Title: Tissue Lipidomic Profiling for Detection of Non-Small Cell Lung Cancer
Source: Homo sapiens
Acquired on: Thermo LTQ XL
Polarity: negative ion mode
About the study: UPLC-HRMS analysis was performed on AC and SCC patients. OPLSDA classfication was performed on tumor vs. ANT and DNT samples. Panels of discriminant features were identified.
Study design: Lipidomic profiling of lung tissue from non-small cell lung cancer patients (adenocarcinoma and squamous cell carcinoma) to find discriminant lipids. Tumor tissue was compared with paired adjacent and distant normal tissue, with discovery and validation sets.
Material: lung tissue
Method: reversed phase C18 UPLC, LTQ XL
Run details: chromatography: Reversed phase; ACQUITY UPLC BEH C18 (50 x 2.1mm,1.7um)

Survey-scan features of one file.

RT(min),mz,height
14.58,731.630,2.7e5
14.58,888.669,2.7e5
14.58,1018.742,1.8e5
14.58,736.645,1.2e5
14.58,938.685,1.1e5
14.58,995.664,1.0e5
14.58,917.650,8.3e4
14.58,559.002,6.5e4
14.58,551.031,5.9e4
14.60,240.058,2.4e5
14.60,1005.620,2.3e5
14.60,314.077,2.3e5
14.60,224.027,1.9e5
14.60,315.075,1.9e5
14.60,225.024,1.3e5
14.60,876.684,1.3e5
14.60,501.034,6.9e4
14.60,116.034,6.9e4
14.60,507.007,6.8e4
14.60,337.029,6.8e4
14.60,301.008,6.8e4
14.60,291.160,6.7e4
14.63,786.624,1.5e5
14.63,650.517,1.4e5
14.63,166.039,1.4e5
14.63,940.704,1.2e5
14.63,708.613,1.1e5
14.63,299.098,9.0e4
14.63,547.020,7.2e4
14.66,678.548,1.5e5
14.66,102.947,9.0e4
14.66,142.040,7.6e4
14.66,257.002,6.7e4
14.66,146.035,6.1e4
14.69,868.605,6.9e4
14.74,852.654,1.5e5
14.74,381.016,6.5e4
14.74,144.056,6.2e4
14.77,846.662,1.6e5
14.77,763.622,1.4e5
14.77,898.654,1.3e5
14.77,665.620,1.2e5
14.77,774.623,8.8e4
14.77,776.538,8.8e4
14.77,600.532,8.2e4
14.77,530.989,6.4e4
14.77,334.978,5.3e4
14.80,664.625,1.6e5
14.80,696.641,1.2e5
14.80,691.465,8.8e4
14.83,894.621,1.5e5
14.83,626.548,6.6e4
14.83,133.040,6.5e4
14.83,216.988,5.6e4
14.83,380.979,5.3e4
14.83,219.004,5.1e4
14.85,707.639,2.0e5
14.85,224.027,1.2e5
14.85,241.056,1.0e5
14.85,696.607,9.9e4
14.85,315.075,6.5e4
14.85,497.024,6.0e4
14.85,106.040,6.0e4
14.85,601.526,5.9e4
14.88,924.709,2.1e5
14.88,149.008,2.0e5
14.88,670.591,1.6e5
14.88,697.610,9.6e4
14.88,712.648,7.0e4
14.91,748.607,1.6e5
14.94,784.623,2.6e5
14.94,627.560,6.6e4
14.94,835.642,6.5e4
14.97,836.654,1.6e5
14.97,132.019,6.0e4
14.97,551.032,5.4e4
14.97,145.941,4.4e4
14.99,128.877,9.1e4
14.99,746.628,7.0e4
15.02,942.718,1.2e5
15.02,886.655,7.6e4
15.05,916.702,1.7e5
15.08,297.047,9.2e4
15.08,1033.748,8.2e4
15.08,788.639,7.6e4
15.08,581.005,5.5e4
15.08,622.994,5.1e4
15.11,710.623,1.1e5
15.11,136.050,5.5e4
15.11,188.932,5.4e4
15.11,148.050,5.4e4
15.11,476.980,4.7e4
15.13,711.626,2.4e5
15.13,854.665,8.9e4
15.13,983.732,8.5e4
15.13,707.613,8.1e4
15.13,112.981,7.2e4
15.13,960.743,6.4e4
15.13,209.066,4.5e4
15.13,142.050,4.3e4
